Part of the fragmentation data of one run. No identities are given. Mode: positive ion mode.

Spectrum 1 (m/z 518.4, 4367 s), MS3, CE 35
211.2	20.5
315.5	9.4
335.2	20.6
390.9	3.8
414.4	5.0
459.3	20.4
460.3	20.1
469.7	3.8
500.4	100.0

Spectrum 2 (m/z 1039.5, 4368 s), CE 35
698.7	100.0

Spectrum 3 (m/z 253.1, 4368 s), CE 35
151.0	18.8
151.9	4.9
183.3	1.5
211.1	1.6
225.2	3.0
226.3	1.3
237.1	1.9
238.2	3.2
239.2	1.5
253.1	100.0

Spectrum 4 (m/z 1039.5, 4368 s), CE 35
407.5	100.0
922.1	29.1
1015.1	11.9
1022.7	20.3

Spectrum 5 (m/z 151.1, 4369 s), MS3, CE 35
121.1	48.7
123.2	100.0

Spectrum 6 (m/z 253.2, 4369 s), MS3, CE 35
253.3	100.0

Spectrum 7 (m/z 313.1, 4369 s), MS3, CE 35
147.2	3.7
165.2	1.2
182.8	1.8
185.1	4.8
187.1	1.1
211.1	14.1
229.1	5.4
241.3	1.5
277.3	30.9
295.2	100.0

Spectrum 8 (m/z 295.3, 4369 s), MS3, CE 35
171.3	1.0
179.3	1.0
221.0	1.7
241.3	1.1
259.3	1.1
277.3	100.0

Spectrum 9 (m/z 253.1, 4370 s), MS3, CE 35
150.9	14.3
152.0	37.7
184.9	9.9
197.3	100.0
225.2	34.2
238.1	14.6
253.1	20.1

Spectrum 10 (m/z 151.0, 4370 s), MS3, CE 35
122.7	28.8
132.9	100.0
140.9	44.4

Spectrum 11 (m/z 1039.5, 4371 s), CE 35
666.6	61.8
918.8	42.6
975.4	100.0

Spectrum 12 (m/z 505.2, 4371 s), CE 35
253.1	100.0
355.3	4.6
362.3	3.6
367.7	8.1
373.4	4.1
407.3	4.3
431.4	12.3
459.2	3.4
486.4	42.4
487.4	15.6

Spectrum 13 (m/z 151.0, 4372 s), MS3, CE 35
95.0	10.7
107.0	41.9
123.0	100.0

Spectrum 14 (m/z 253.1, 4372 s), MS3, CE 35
225.2	100.0

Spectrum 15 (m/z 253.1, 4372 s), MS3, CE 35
77.0	17.7
129.2	3.1
151.0	100.0
191.3	6.7
197.2	3.9
225.1	24.7
238.1	30.2
253.1	40.9

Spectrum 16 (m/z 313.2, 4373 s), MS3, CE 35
95.4	2.1
185.1	6.7
203.0	2.8
209.0	3.6
211.2	24.1
229.0	2.1
241.0	5.2
259.1	4.0
277.2	25.6
295.3	100.0

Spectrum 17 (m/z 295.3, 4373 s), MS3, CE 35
151.2	1.4
241.2	1.2
259.1	1.4
277.2	100.0

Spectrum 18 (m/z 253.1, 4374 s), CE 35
130.1	1.3
141.2	0.8
151.0	16.2
152.0	3.2
185.1	1.3
225.2	1.5
226.1	1.6
238.0	5.4
239.0	2.5
253.1	100.0

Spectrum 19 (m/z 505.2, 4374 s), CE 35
253.1	100.0
356.4	2.7
360.3	2.4
373.8	3.4
392.2	2.3
419.3	2.4
430.9	3.0
485.9	30.4
487.3	6.8
488.0	3.1

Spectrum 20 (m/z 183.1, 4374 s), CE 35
128.9	13.0
146.9	52.8
164.9	100.0

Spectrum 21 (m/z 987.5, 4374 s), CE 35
469.2	85.6
471.1	100.0

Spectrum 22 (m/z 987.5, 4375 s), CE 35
451.9	100.0
468.7	23.9
599.4	45.3
643.4	18.3
645.9	18.1
744.2	52.8
825.2	14.5
858.7	43.5
868.1	52.4
924.4	19.2

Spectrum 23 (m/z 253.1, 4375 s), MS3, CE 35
103.0	6.5
151.0	100.0
152.3	1.9
191.1	10.3
196.8	11.0
225.0	12.6
235.2	10.8
238.0	14.5
253.2	24.8

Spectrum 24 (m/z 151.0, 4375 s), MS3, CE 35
82.9	100.0

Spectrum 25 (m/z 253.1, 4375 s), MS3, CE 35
129.1	30.1
150.9	100.0
209.2	26.2
225.1	53.1
253.2	57.9

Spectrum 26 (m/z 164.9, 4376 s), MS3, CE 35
128.9	17.2
146.9	100.0
165.1	1.5

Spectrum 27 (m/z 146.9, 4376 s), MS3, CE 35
68.9	100.0
111.0	8.1
128.8	27.1

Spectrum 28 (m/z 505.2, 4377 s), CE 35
253.1	100.0
375.3	1.3
390.3	2.5
431.3	3.8
443.1	2.7
443.7	2.0
459.3	1.3
469.3	1.3
486.1	9.1
487.4	4.2

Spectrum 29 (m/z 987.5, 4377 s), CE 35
407.5	9.4
423.4	14.6
430.7	12.9
581.3	100.0
598.9	11.2
645.2	18.9
671.1	9.5
792.9	35.7
839.5	21.0
919.4	64.3

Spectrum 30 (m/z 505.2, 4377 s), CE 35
238.3	4.2
253.2	100.0
254.2	99.8
375.5	10.2
415.0	6.7
431.1	6.3
445.5	4.3
464.4	6.9
472.1	5.0
487.2	17.5

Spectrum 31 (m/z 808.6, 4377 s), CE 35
645.4	2.3
648.8	2.4
650.5	43.2
690.5	58.9
691.1	1.4
754.5	4.8
771.1	4.0
772.5	47.1
790.5	100.0

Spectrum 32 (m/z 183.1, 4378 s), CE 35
68.9	1.4
111.0	1.5
129.0	9.9
146.9	49.2
164.9	100.0

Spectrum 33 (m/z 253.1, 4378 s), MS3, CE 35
129.1	24.8
151.0	100.0
184.9	13.2

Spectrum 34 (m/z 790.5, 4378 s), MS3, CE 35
459.4	1.3
465.4	7.3
548.6	1.7
607.9	14.7
650.5	9.6
690.5	9.5
755.0	10.2
772.6	100.0

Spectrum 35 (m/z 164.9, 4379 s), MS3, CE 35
69.0	1.0
110.9	4.9
129.0	26.6
133.7	1.6
146.9	100.0

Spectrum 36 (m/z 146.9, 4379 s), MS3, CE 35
68.8	100.0
83.1	6.5
84.7	12.8
90.9	13.8
103.3	8.9
111.0	17.8
128.9	19.2

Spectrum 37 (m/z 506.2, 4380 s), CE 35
171.4	4.4
227.1	2.4
253.2	100.0
254.2	79.5
379.0	3.0
402.1	3.8
409.5	2.6
431.5	2.1
443.7	2.2
487.4	5.1

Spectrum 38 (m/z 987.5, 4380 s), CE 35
423.6	30.2
451.7	18.0
469.4	29.8
581.1	100.0
627.3	21.2
645.2	18.8
717.4	22.6
797.2	48.3
965.4	21.2
969.5	26.5

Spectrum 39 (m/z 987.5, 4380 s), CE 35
423.4	33.1
469.1	13.7
580.9	9.9
581.5	100.0
627.4	10.8
644.9	24.8
662.7	18.0
716.2	7.8
825.2	37.2
970.0	11.3

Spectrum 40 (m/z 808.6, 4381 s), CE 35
435.7	2.2
555.6	1.9
650.5	49.8
690.5	31.2
708.2	2.4
754.4	11.0
772.0	5.6
772.7	65.8
790.0	12.6
790.6	100.0

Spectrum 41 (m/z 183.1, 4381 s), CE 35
110.9	1.6
129.0	11.5
146.3	3.9
147.0	39.5
164.9	100.0

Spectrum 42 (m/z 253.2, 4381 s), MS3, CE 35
129.8	100.0
150.9	63.7

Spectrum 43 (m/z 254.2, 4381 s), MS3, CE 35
200.4	32.5
248.5	100.0

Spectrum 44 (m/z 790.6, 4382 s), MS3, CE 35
377.4	9.8
648.7	5.7
650.3	3.3
690.4	5.8
754.5	7.7
772.7	100.0

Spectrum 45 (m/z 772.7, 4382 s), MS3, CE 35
478.7	39.7
516.5	100.0
571.6	28.3
754.6	42.9

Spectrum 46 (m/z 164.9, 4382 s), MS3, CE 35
69.0	1.4
81.0	2.9
128.9	21.4
137.3	1.9
147.0	100.0

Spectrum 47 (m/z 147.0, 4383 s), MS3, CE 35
68.9	79.7
111.0	19.0
129.0	100.0

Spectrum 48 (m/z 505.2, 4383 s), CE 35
253.2	100.0
254.1	40.7
274.4	15.8
430.9	11.8
432.7	11.7
441.1	12.3
487.6	10.8
488.3	17.5
489.1	11.9
494.7	14.6

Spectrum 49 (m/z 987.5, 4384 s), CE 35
298.0	11.2
423.5	12.5
581.5	100.0
582.4	23.9
645.7	21.1
736.4	12.9
789.1	10.8
816.3	23.6
825.8	25.0
888.5	24.0

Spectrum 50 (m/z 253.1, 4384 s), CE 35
130.1	7.9
151.1	70.2
151.9	100.0
152.9	40.0
167.9	8.1
198.2	29.1
226.2	23.4
237.1	12.8
239.0	48.6
240.2	8.0

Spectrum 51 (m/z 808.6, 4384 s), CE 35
420.9	15.0
496.6	2.0
512.0	2.4
650.5	23.2
690.4	56.5
726.4	2.1
754.5	11.3
772.6	75.7
790.4	100.0
791.2	7.8

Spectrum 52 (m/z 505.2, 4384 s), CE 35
195.4	9.5
253.2	100.0
254.2	55.0
255.1	39.6
295.1	15.4
325.4	8.0
354.3	13.3
443.4	9.7
462.1	16.1
489.7	19.1

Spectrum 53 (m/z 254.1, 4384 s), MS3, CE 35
105.2	5.6
130.0	9.3
151.1	26.6
151.9	100.0
155.9	20.6
186.0	10.4
211.1	9.1
212.1	24.2
239.2	36.3
254.2	32.3

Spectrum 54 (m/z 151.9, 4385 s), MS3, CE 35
124.2	100.0

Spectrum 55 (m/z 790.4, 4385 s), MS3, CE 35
326.0	12.1
534.2	3.7
592.3	6.7
650.6	3.1
754.4	9.0
772.6	100.0

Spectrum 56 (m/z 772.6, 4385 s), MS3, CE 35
754.7	100.0

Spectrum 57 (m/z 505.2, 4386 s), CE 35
164.9	15.6
253.2	100.0
254.1	70.0
255.1	85.7
376.5	13.3
447.3	12.4
461.6	16.9
478.6	10.6
489.4	12.2
498.7	23.7

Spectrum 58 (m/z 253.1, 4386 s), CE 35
130.0	11.8
151.0	88.9
152.0	100.0
153.1	25.0
168.3	7.3
186.0	13.8
199.0	7.6
226.2	28.6
227.2	6.8
239.2	28.9

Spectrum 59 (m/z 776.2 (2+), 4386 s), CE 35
398.5	26.0
432.0	30.9
508.8	40.3
562.6	16.6
563.3	31.8
614.4	17.5
740.3	18.1
758.2	100.0
875.3	22.8
1333.8	34.7

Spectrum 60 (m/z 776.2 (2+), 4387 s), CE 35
308.2	80.3
444.2	50.5
453.3	59.4
603.1	55.0
716.1	70.3
739.5	63.8
757.6	100.0
758.7	88.4
878.1	56.2
988.1	98.2

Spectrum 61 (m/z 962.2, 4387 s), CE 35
624.2	37.4
848.7	18.2
932.0	100.0

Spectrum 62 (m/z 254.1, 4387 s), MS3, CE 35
103.7	15.5
130.0	18.2
142.2	7.7
147.1	35.7
151.0	100.0
152.2	18.2
155.1	3.7
186.2	8.3
226.3	34.9
254.0	91.4

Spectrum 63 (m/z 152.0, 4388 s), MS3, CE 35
57.5	65.9
102.6	23.5
107.0	100.0
123.9	30.0

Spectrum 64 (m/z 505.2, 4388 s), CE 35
184.2	27.6
195.0	26.0
240.1	22.2
253.2	89.2
254.1	100.0
255.1	49.4
411.9	20.0
460.7	34.2
476.4	21.3
489.4	54.0

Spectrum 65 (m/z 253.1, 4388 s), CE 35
102.8	5.5
130.0	10.6
151.0	97.2
152.0	100.0
153.0	21.5
167.2	15.0
198.1	5.3
212.0	6.0
226.2	32.4
239.1	38.2

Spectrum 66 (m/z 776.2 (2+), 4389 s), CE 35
430.8	16.0
678.3	28.6
1431.6	100.0

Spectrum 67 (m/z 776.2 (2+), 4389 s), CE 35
333.9	35.2
407.1	27.1
469.3	26.2
507.0	100.0
523.6	32.8
525.1	49.7
651.3	31.3
703.8	28.7
722.2	21.8
758.6	85.3

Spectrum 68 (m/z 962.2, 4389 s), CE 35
351.9	10.9
615.4	35.7
622.1	13.5
650.3	17.8
701.8	7.2
741.9	19.4
897.2	45.7
943.8	100.0
945.3	9.1

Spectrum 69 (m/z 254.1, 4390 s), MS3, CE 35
130.0	22.7
151.0	98.0
152.1	100.0
171.9	23.3
184.0	21.0
186.3	27.1
198.3	29.0
226.2	30.7
238.6	34.8
254.1	89.2

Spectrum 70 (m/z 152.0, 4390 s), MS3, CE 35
67.8	50.4
108.1	100.0

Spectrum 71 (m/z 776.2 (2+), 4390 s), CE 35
462.5	18.7
508.5	26.7
524.1	37.0
561.2	23.2
746.2	18.8
754.8	20.4
758.6	100.0
759.5	14.6
1298.3	24.4
1408.3	27.4

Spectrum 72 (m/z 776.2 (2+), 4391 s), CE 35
294.4	6.6
342.6	19.1
452.4	15.5
511.6	32.2
649.8	35.4
752.9	100.0
1082.7	8.4
1277.5	8.3
1303.2	28.7
1446.5	25.7

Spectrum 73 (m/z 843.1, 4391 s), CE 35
362.3	15.4
499.0	29.9
547.6	13.9
589.2	56.2
590.0	100.0
590.7	25.0
679.5	14.2
781.4	13.8
791.3	14.6
806.6	25.2

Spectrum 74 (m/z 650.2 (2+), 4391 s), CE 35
398.1	1.7
524.3	100.0

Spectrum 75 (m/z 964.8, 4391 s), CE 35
415.3	100.0
711.3	61.5
712.7	45.6
748.4	31.8
830.2	25.7
866.3	36.4
899.0	84.7
928.9	45.0
940.1	59.1
946.0	98.1

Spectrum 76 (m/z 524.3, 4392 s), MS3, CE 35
398.2	100.0
398.8	25.2
406.7	2.4
407.7	1.2
409.7	2.0
418.1	2.7

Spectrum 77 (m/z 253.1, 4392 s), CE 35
129.0	4.7
130.1	4.8
151.1	100.0
152.1	7.6
169.2	7.7
179.0	6.3
197.3	6.3
225.7	11.0
238.0	14.2
253.1	51.6

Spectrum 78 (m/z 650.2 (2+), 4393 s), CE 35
398.1	4.3
524.1	100.0
604.1	1.1

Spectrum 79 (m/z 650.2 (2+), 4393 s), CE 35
398.2	2.8
524.3	100.0

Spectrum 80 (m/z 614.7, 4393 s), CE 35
161.3	47.5
254.2	35.6
363.1	38.3
435.9	38.6
488.1	73.8
501.2	100.0
540.2	68.6
553.9	81.4
569.3	52.6
595.8	46.2

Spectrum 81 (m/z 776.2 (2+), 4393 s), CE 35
493.2	69.2
507.0	69.7
518.7	40.6
522.3	48.1
525.4	48.9
579.3	53.4
641.6	69.5
702.6	40.2
746.2	41.8
759.4	100.0

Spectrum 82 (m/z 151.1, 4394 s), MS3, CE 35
122.7	100.0
133.0	41.6

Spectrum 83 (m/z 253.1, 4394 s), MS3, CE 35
135.8	100.0
151.0	22.8
202.7	7.7
237.9	20.8

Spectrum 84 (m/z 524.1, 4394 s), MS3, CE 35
398.2	100.0
406.6	1.6
407.8	1.2
411.7	1.1
418.2	2.5

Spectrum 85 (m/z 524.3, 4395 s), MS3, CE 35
398.2	100.0
398.9	10.9
407.1	2.5
411.1	1.6
412.2	1.9
418.2	1.2

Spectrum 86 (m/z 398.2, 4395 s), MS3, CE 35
272.3	29.2
280.8	39.9
308.3	13.4
325.8	15.2
329.3	7.9
352.1	100.0
353.9	9.9

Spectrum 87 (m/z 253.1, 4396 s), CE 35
129.0	8.3
151.0	100.0
155.3	4.8
185.2	5.0
186.0	4.0
197.1	8.9
211.2	5.1
225.0	5.0
238.2	11.1
253.2	60.5

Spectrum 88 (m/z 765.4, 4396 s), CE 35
318.4	39.7
381.6	28.7
421.3	66.3
439.5	100.0
464.8	48.5
486.9	49.5
545.5	28.1
588.9	49.2
614.9	79.0
747.8	30.5

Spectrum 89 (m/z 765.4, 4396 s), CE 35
237.1	22.0
361.9	62.0
422.3	61.7
439.4	27.1
440.3	68.0
452.4	36.8
456.2	74.2
606.7	100.0
636.9	34.0
748.1	65.4

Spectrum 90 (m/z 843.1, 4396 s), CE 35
301.4	30.5
367.5	79.4
381.1	49.3
444.5	100.0
536.6	68.2
566.1	25.3
589.0	75.0
743.5	43.0
784.7	56.9
806.8	46.0

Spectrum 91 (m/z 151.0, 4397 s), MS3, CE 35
85.3	100.0
107.0	84.1

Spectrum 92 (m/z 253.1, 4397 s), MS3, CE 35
56.8	28.6
151.1	74.3
177.3	12.9
185.0	8.4
197.1	15.4
209.4	55.6
239.1	63.2
253.1	100.0

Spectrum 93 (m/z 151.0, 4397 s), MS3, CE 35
78.7	100.0

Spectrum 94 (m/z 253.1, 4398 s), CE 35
86.0	3.8
119.0	4.0
122.9	5.5
151.1	100.0
152.1	3.7
168.1	7.6
185.1	5.2
225.1	14.0
238.1	26.1
253.1	84.9

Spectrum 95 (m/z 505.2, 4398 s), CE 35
253.1	100.0

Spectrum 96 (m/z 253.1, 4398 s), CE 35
129.1	1.5
130.1	1.0
150.9	14.9
152.0	7.8
197.2	1.3
225.2	1.8
226.0	2.1
238.1	2.2
239.0	3.9
253.1	100.0

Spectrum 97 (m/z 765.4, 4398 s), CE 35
421.1	5.9
439.4	100.0
452.9	9.2
579.1	8.9
597.4	36.0
615.0	9.7
633.6	21.5
667.4	11.3
722.8	8.6
747.3	15.4

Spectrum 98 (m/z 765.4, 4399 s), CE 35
437.4	49.6
481.4	39.5
514.3	82.1
537.4	35.9
606.4	42.4
670.2	40.5
686.6	73.6
722.2	58.1
730.4	45.7
748.3	100.0

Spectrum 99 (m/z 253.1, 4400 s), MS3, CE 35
141.0	2.7
151.0	100.0
152.0	8.0
224.1	2.3
225.1	6.1
237.9	3.4
238.9	15.7
253.2	42.8

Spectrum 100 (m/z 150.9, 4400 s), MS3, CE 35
123.0	100.0
132.9	20.6

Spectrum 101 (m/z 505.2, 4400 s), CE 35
253.2	100.0
486.1	1.8
487.2	1.0

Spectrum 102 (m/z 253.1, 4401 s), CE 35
103.0	1.0
129.0	1.0
150.9	19.9
152.0	5.7
167.1	0.8
226.1	0.9
238.1	2.3
239.1	3.3
251.1	0.8
253.1	100.0

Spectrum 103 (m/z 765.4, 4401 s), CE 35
421.7	39.6
427.2	14.1
439.2	100.0
457.1	31.2
597.2	33.4
615.5	19.1
633.1	14.7
718.2	10.5
722.5	11.3
747.2	20.0

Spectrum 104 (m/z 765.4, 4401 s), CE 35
379.3	44.2
439.3	93.3
440.4	100.0
598.3	63.0
609.4	25.5
616.1	55.2
691.3	35.8
722.5	38.2
748.5	45.7
762.5	17.8

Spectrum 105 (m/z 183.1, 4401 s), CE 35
110.9	1.7
128.9	11.3
146.9	55.7
165.0	100.0

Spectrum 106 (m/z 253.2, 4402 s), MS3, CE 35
151.0	76.0
165.8	100.0
197.3	83.0
209.7	29.0
225.5	36.7
251.3	53.8
253.2	46.3

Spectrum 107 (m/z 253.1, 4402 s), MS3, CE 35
129.1	30.1
151.1	100.0
166.0	3.3
167.3	8.9
170.9	12.1
183.5	18.6
225.1	7.6
238.0	25.5
253.1	68.2

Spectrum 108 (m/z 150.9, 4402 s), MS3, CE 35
108.6	100.0

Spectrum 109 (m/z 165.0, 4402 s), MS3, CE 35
68.8	3.4
128.9	24.6
146.9	100.0

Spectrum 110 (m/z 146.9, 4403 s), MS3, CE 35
55.2	4.2
68.9	100.0
70.8	5.6
100.6	6.8
110.8	3.4
129.0	9.5

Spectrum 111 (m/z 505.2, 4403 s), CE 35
253.1	100.0
355.0	1.0
486.0	2.0
487.3	1.3

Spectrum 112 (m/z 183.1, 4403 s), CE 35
68.9	1.4
129.0	10.4
146.8	52.3
164.9	100.0

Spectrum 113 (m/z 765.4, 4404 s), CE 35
421.2	62.5
616.9	100.0
681.2	41.3
707.6	66.0
723.6	87.5
731.2	68.2

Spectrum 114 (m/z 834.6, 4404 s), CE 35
676.6	61.6
716.1	23.1
798.7	52.6
816.5	100.0

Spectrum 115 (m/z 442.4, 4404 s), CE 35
137.1	17.0
144.4	26.1
145.0	23.1
179.5	16.3
221.3	36.4
239.1	100.0
245.4	63.8
335.0	29.1
368.8	40.2
396.4	19.0

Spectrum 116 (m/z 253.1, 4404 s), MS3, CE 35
128.9	16.5
151.0	100.0
238.1	17.9

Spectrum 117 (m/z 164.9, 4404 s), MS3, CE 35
87.0	4.6
94.4	2.5
111.1	1.8
129.0	33.8
147.0	100.0

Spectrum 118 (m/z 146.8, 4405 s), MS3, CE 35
68.9	100.0
99.0	13.9
128.6	14.3

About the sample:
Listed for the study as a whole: food metagenome, blank sample
MS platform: LTQ-FT (Thermo Fisher Scientific)
Sample: organism: food metagenome; food: Pork hum
Study: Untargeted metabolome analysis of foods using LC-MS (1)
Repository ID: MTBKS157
